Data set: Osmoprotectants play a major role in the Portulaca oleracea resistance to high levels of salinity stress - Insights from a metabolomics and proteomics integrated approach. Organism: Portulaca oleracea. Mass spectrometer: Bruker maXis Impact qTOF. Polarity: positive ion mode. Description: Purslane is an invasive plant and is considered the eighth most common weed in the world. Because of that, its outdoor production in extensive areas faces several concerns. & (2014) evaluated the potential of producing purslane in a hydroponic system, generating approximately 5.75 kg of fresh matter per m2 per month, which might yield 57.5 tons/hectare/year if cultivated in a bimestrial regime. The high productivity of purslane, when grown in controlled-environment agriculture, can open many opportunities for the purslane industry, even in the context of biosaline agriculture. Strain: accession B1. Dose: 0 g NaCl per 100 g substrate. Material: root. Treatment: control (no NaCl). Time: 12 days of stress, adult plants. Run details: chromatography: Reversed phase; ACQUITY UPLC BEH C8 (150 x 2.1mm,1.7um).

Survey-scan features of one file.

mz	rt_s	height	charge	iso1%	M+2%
307.2	296	2.3e3	-	-	-
301.1	296	1.6e3	-	-	-
360.3	296	8.9e2	-	-	-
344.2	296	1.2e3	-	-	-
327.2	297	1.6e3	-	-	-
802.6	297	1.0e3	-	-	-
816.9	297	9.9e2	-	-	-
762.3	297	9.6e2	-	-	-
762.2	297	8.6e2	-	-	-
681.5	297	1.3e3	-	-	-
458.3	297	8.2e2	-	-	-
759.6	298	1.0e3	-	-	-
367.1	298	8.9e2	-	-	-
509.8	298	8.3e2	-	-	-
297.2	298	8.2e2	-	-	-
339.3	299	1.4e3	-	-	-
936.5	299	1.3e3	-	-	-
780.6	299	1.3e3	-	-	-
763.1	299	1.1e3	-	-	-
763.9	299	1.0e3	1	68	-
883.6	299	8.4e2	-	-	-
768.9	299	8.4e2	-	-	-
327.2	299	1.9e3	-	-	-
301.1	299	1.7e3	-	-	-
854.6	299	1.4e3	1	51	-
904.5	299	1.1e3	-	-	-
435.4	299	9.8e2	-	-	-
988.5	299	9.5e2	-	-	-
882.6	299	8.7e2	-	-	-
764.3	300	9.7e2	-	-	-
764.2	300	8.7e2	-	-	-
307.2	300	2.5e3	-	-	-
846.7	300	1.0e3	-	-	-
955.2	301	1.2e3	-	-	-
758.2	301	1.1e3	-	-	-
869.6	301	8.2e2	-	-	-
381.3	301	1.8e3	-	-	-
883.6	301	1.5e3	-	-	-
468.4	301	9.5e2	-	-	-
853.6	302	2.6e3	-	-	-
